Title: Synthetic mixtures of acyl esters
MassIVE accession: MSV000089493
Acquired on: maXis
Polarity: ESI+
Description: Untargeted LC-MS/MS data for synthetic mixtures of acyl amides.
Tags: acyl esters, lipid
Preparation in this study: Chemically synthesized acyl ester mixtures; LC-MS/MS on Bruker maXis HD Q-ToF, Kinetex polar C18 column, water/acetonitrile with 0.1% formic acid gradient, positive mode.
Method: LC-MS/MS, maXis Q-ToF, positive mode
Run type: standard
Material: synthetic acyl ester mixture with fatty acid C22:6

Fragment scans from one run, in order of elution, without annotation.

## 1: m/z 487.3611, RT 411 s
(487.361 | 100)
(485.347 | 4)
(408.423 | 4)

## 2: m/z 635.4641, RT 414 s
(635.464 | 100)
(633.458 | 22)
(535.382 | 5)
(506.354 | 2)
(465.320 | 3)
(368.229 | 12)
(367.223 | 30)
(352.233 | 5)
(351.228 | 15)
(326.179 | 8)
(325.178 | 22)
(312.164 | 3)
(311.158 | 5)
(225.145 | 17)

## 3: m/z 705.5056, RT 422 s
(705.506 | 100)
(702.504 | 5)
(633.453 | 5)
(592.439 | 23)
(591.440 | 32)
(379.224 | 6)
(363.193 | 8)
(239.089 | 5)
(211.091 | 5)
(179.105 | 4)
(159.119 | 4)

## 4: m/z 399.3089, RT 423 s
(399.307 | 100)
(397.423 | 23)
(396.419 | 32)
(327.339 | 8)
(326.345 | 9)
(180.112 | 4)

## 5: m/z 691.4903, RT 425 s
(691.490 | 100)
(689.611 | 4)
(689.523 | 7)
(587.506 | 3)
(535.372 | 3)
(522.364 | 5)
(521.357 | 10)
(508.343 | 2)
(507.343 | 10)
(493.328 | 5)
(439.292 | 3)
(363.250 | 8)
(351.231 | 3)
(157.098 | 2)

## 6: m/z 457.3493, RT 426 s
(457.351 | 100)
(456.416 | 5)

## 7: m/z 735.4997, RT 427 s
(735.498 | 100)
(733.523 | 5)
(693.438 | 3)
(408.258 | 14)
(407.255 | 60)
(400.216 | 2)
(399.213 | 14)
(398.201 | 7)
(397.200 | 35)
(366.209 | 3)
(365.208 | 10)
(351.232 | 3)
(311.165 | 4)
(217.119 | 2)

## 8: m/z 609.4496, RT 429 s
(609.446 | 10)
(607.423 | 3)
(606.422 | 4)
(283.282 | 19)
(282.279 | 100)
(266.254 | 5)
(265.252 | 25)
(247.243 | 20)
(212.204 | 4)
(198.188 | 3)
(170.151 | 3)
(163.149 | 4)
(156.138 | 4)
(149.133 | 9)

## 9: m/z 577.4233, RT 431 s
(577.418 | 37)
(575.416 | 100)
(574.397 | 5)
(173.124 | 5)

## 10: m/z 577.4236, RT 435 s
(575.413 | 100)

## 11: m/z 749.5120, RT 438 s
(749.512 | 100)
(747.569 | 3)
(747.435 | 3)
(675.498 | 3)
(423.279 | 3)
(422.276 | 21)
(421.272 | 63)

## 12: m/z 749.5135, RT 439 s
(749.512 | 100)
(747.536 | 7)
(747.362 | 3)
(746.545 | 8)
(423.281 | 4)
(422.277 | 20)
(421.272 | 78)
(352.240 | 5)
(351.248 | 3)
(351.213 | 3)
(261.144 | 4)

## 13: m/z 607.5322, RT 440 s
(605.428 | 40)
(604.463 | 33)
(490.392 | 10)
(301.290 | 9)
(300.290 | 68)
(283.275 | 5)
(282.279 | 100)
(263.236 | 11)
(245.225 | 13)
(179.140 | 4)
(163.149 | 5)
(161.133 | 9)
(151.111 | 4)
(145.102 | 6)

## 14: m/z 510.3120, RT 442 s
(510.311 | 100)
(507.330 | 4)
(436.452 | 44)
(398.195 | 7)
(349.247 | 4)
(249.171 | 6)
(248.164 | 57)
(174.148 | 5)
(163.072 | 5)
(156.137 | 31)
(154.048 | 13)

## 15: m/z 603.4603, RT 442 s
(603.460 | 100)
(601.456 | 4)
(490.392 | 4)
(489.390 | 15)
(251.125 | 16)

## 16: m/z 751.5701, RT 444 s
(751.570 | 100)
(749.511 | 38)
(748.565 | 4)
(422.274 | 8)
(421.270 | 15)
(355.188 | 7)

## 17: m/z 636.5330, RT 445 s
(634.605 | 4)
(634.463 | 5)
(633.457 | 6)
(311.315 | 5)
(310.310 | 24)
(309.298 | 19)
(308.295 | 100)
(300.289 | 10)
(286.272 | 5)
(282.278 | 9)
(268.265 | 3)
(156.140 | 3)

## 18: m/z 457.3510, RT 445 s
(457.349 | 100)
(193.085 | 5)

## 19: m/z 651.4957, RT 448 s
(651.497 | 100)
(649.446 | 14)
(343.348 | 8)
(342.335 | 22)
(325.323 | 4)
(324.325 | 28)
(296.297 | 3)
(149.132 | 3)

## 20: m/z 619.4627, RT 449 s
(558.009 | 32)
(540.003 | 100)
(477.982 | 35)
(415.983 | 25)
(393.975 | 29)

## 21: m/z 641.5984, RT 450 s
(641.597 | 25)
(367.358 | 4)
(366.355 | 25)
(365.353 | 100)
(349.330 | 21)
(348.327 | 83)
(347.341 | 3)

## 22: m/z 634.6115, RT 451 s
(634.611 | 21)
(365.211 | 7)
(328.322 | 15)
(301.295 | 25)
(300.290 | 100)
(286.272 | 35)
(283.281 | 7)
(282.281 | 46)
(268.261 | 9)

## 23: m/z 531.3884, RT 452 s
(531.388 | 100)
(529.370 | 4)

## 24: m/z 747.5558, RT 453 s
(747.554 | 100)
(606.459 | 3)
(605.460 | 7)
(592.439 | 9)
(591.438 | 26)
(421.272 | 3)
(225.163 | 2)
(177.089 | 2)

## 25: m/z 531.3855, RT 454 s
(531.387 | 100)
(529.400 | 4)

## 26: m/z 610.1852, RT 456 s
(418.992 | 26)
(357.068 | 17)
(356.072 | 34)
(355.070 | 100)
(299.061 | 61)
(286.006 | 18)
(285.010 | 50)
(283.280 | 14)
(282.278 | 69)
(239.095 | 50)
(225.041 | 14)
(221.083 | 22)
(167.054 | 31)
(149.045 | 21)

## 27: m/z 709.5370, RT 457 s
(709.538 | 100)
(707.487 | 12)
(706.553 | 2)
(355.208 | 3)
(295.148 | 2)

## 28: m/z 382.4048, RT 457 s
(382.406 | 100)

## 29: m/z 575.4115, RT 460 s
(575.414 | 100)
(573.477 | 5)
(573.389 | 5)

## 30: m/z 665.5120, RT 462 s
(665.513 | 100)
(663.508 | 11)
(663.463 | 17)
(608.393 | 4)
(607.389 | 9)
(552.328 | 5)
(551.329 | 12)
(496.267 | 9)
(495.268 | 12)
(439.205 | 6)
(383.141 | 3)
(336.324 | 4)

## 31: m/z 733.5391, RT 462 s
(733.539 | 100)
(563.409 | 4)
(549.387 | 6)
(535.380 | 7)
(522.367 | 2)
(521.358 | 5)
(406.311 | 2)
(405.298 | 12)
(395.223 | 2)
(359.293 | 2)
(351.226 | 4)

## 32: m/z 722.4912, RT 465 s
(686.444 | 14)
(685.435 | 69)
(665.462 | 7)
(664.460 | 21)
(663.454 | 43)
(608.396 | 35)
(607.392 | 76)
(553.335 | 9)
(552.331 | 34)
(551.329 | 91)
(497.274 | 6)
(496.272 | 26)
(495.267 | 100)
(439.202 | 19)

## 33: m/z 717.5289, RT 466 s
(717.527 | 100)
(714.649 | 5)
(714.594 | 5)
(663.456 | 13)
(607.390 | 10)
(604.466 | 10)
(603.458 | 12)
(551.332 | 22)
(495.269 | 27)
(490.398 | 4)
(489.391 | 6)
(439.205 | 5)
(365.195 | 13)
(251.126 | 16)

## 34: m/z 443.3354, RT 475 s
(443.335 | 100)
(443.249 | 6)

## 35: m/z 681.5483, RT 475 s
(679.527 | 100)
(679.402 | 4)
(678.514 | 6)
(354.367 | 5)
(353.362 | 18)
(352.358 | 59)
(235.152 | 4)
(223.147 | 4)
(201.128 | 5)
(197.132 | 5)
(195.098 | 5)
(183.119 | 4)
(169.104 | 5)
(157.100 | 4)

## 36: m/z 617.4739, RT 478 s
(617.473 | 100)
(489.389 | 6)
(267.159 | 3)
(266.145 | 3)
(265.141 | 16)

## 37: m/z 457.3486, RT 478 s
(457.349 | 100)
(457.279 | 6)

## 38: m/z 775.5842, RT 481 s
(775.585 | 100)
(773.613 | 2)
(634.484 | 1)
(633.479 | 3)
(607.458 | 2)
(606.459 | 9)
(605.454 | 17)
(593.442 | 1)
(592.443 | 5)
(591.435 | 15)
(448.359 | 3)
(447.341 | 7)
(352.239 | 1)
(351.226 | 3)

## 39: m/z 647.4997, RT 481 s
(647.499 | 100)
(645.516 | 10)
(644.585 | 3)
(351.235 | 4)

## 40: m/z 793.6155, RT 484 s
(793.616 | 100)

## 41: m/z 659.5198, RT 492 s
(659.523 | 100)
(657.577 | 5)
(517.419 | 18)
(307.183 | 15)
(295.146 | 4)
(181.086 | 4)
(177.111 | 4)

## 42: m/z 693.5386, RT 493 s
(693.541 | 100)
(691.550 | 5)

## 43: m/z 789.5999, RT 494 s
(789.601 | 100)
(634.487 | 3)
(633.490 | 3)
(607.462 | 2)
(606.452 | 5)
(605.457 | 14)
(593.453 | 1)
(592.439 | 4)
(591.435 | 10)
(462.362 | 1)
(461.359 | 4)
(352.230 | 2)
(351.229 | 3)

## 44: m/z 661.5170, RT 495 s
(661.516 | 100)
(659.522 | 18)
(658.583 | 4)
(517.418 | 4)

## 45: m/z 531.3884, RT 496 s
(531.386 | 100)
(529.349 | 4)
(329.157 | 4)

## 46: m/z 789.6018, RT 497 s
(789.597 | 100)
(787.672 | 5)
(606.457 | 10)
(605.461 | 19)
(592.447 | 5)
(591.439 | 17)
(461.360 | 5)

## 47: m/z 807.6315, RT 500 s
(807.632 | 100)
(805.602 | 2)

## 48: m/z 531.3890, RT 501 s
(531.387 | 100)
(529.347 | 4)

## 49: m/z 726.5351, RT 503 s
(379.339 | 7)
(378.337 | 33)
(361.328 | 24)
(360.326 | 100)
(280.266 | 10)
(273.221 | 25)
(266.247 | 7)
(255.210 | 11)
(238.217 | 7)
(231.212 | 11)
(198.183 | 8)
(184.172 | 9)
(175.149 | 8)
(163.145 | 8)

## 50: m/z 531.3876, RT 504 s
(531.387 | 100)
(531.321 | 6)

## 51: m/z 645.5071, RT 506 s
(645.509 | 100)
(603.461 | 15)
(490.388 | 5)
(489.400 | 8)
(294.177 | 5)
(293.172 | 12)

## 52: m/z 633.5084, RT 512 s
(633.506 | 100)
(561.443 | 6)
(560.439 | 39)
(559.433 | 77)
(532.440 | 8)
(531.440 | 23)
(225.109 | 12)

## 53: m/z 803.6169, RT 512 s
(803.617 | 100)
(801.584 | 1)
(634.486 | 2)
(633.484 | 2)
(606.461 | 6)
(605.453 | 14)
(592.442 | 5)
(591.438 | 15)
(476.383 | 2)
(475.375 | 3)
(351.235 | 2)
(211.099 | 1)

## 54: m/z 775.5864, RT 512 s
(775.589 | 100)
(772.653 | 5)
(771.656 | 5)
(619.474 | 4)
(605.454 | 11)
(507.345 | 5)
(447.344 | 9)
(351.230 | 6)

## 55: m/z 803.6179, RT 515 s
(803.619 | 100)
(801.592 | 5)
(606.464 | 7)
(605.453 | 8)
(592.443 | 10)
(591.437 | 15)

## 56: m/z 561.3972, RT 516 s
(561.396 | 100)
(559.466 | 11)
(212.198 | 6)

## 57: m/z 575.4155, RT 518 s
(575.414 | 100)
(573.484 | 33)
(349.157 | 4)
(226.213 | 4)

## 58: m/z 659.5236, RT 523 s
(659.524 | 100)
(489.383 | 5)
(459.283 | 2)
(364.360 | 2)
(308.191 | 3)
(307.188 | 19)

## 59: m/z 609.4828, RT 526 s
(609.489 | 30)
(607.406 | 6)
(606.446 | 10)
(411.318 | 7)
(399.315 | 5)
(398.311 | 26)
(397.307 | 100)
(257.149 | 15)

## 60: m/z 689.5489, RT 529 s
(689.548 | 100)
(687.557 | 68)
(686.591 | 6)
(531.438 | 5)
(361.308 | 11)
(351.228 | 28)
(335.219 | 9)

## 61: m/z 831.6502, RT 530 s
(831.647 | 100)
(829.704 | 2)
(829.619 | 3)

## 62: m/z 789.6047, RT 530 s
(789.601 | 100)
(787.642 | 3)
(619.468 | 5)
(606.456 | 5)
(605.455 | 3)
(536.387 | 3)
(535.384 | 3)
(521.367 | 4)
(461.360 | 3)

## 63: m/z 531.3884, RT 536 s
(531.387 | 100)
(529.424 | 4)
(529.373 | 4)

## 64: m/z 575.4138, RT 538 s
(575.414 | 100)
(573.484 | 39)
(573.390 | 5)
(573.285 | 7)

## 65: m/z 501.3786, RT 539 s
(501.376 | 100)
(499.363 | 5)
(369.196 | 6)

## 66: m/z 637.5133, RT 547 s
(637.515 | 100)
(635.453 | 4)
(635.348 | 4)
(634.464 | 7)

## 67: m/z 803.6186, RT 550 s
(803.625 | 100)
(801.688 | 8)
(549.405 | 7)
(536.373 | 5)
(475.377 | 8)

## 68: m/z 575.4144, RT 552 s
(575.415 | 100)
(573.401 | 5)
(244.226 | 4)
(226.217 | 12)
(212.199 | 4)

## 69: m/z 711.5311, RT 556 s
(711.531 | 73)
(709.501 | 9)
(383.287 | 5)
(374.217 | 15)
(373.215 | 100)

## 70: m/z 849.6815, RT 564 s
(849.679 | 100)

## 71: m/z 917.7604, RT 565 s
(917.761 | 100)
(636.516 | 5)
(635.501 | 19)
(588.492 | 4)
(587.504 | 14)

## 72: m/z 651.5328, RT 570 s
(651.532 | 100)
(649.453 | 19)

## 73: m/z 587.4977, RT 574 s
(587.505 | 100)
(305.242 | 4)

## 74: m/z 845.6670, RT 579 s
(845.665 | 100)
(843.639 | 4)
(592.441 | 10)
(591.438 | 31)
(181.085 | 5)

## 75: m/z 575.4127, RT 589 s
(575.414 | 100)
(573.406 | 10)
(319.111 | 4)

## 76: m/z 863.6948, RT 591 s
(863.696 | 100)
(861.697 | 7)

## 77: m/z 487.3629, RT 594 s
(487.362 | 100)

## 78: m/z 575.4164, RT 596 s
(575.414 | 100)
(573.411 | 7)

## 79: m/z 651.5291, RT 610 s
(651.533 | 29)
(649.450 | 13)
(398.312 | 26)
(397.307 | 100)
(383.290 | 7)
(300.200 | 7)
(299.194 | 6)

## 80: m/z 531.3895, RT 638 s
(531.390 | 100)
(529.381 | 10)

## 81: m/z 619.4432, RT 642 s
(619.442 | 100)
(617.461 | 5)

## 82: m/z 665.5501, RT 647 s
(665.548 | 27)
(663.467 | 27)
(412.332 | 5)
(411.323 | 21)
(398.308 | 11)
(397.306 | 100)
(353.181 | 6)
(329.332 | 5)
(328.324 | 15)
(313.217 | 11)
(310.308 | 11)
(221.114 | 5)

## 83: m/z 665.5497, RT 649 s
(665.546 | 30)
(663.470 | 28)
(412.324 | 4)
(411.322 | 21)
(399.315 | 3)
(398.311 | 23)
(397.307 | 100)
(313.215 | 7)

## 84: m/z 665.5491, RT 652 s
(665.546 | 25)
(663.469 | 27)
(412.320 | 3)
(411.321 | 10)
(399.311 | 4)
(398.312 | 27)
(397.308 | 100)
(314.217 | 5)
(313.216 | 9)

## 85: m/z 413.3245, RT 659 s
(413.325 | 100)
(223.093 | 9)
(209.077 | 5)

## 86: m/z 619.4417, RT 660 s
(619.439 | 100)
(617.546 | 5)
(617.337 | 5)
(540.004 | 7)
(197.080 | 6)
(191.067 | 4)

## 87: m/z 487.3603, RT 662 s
(487.361 | 100)
(485.301 | 4)
(485.228 | 4)
(237.107 | 3)
(209.078 | 3)
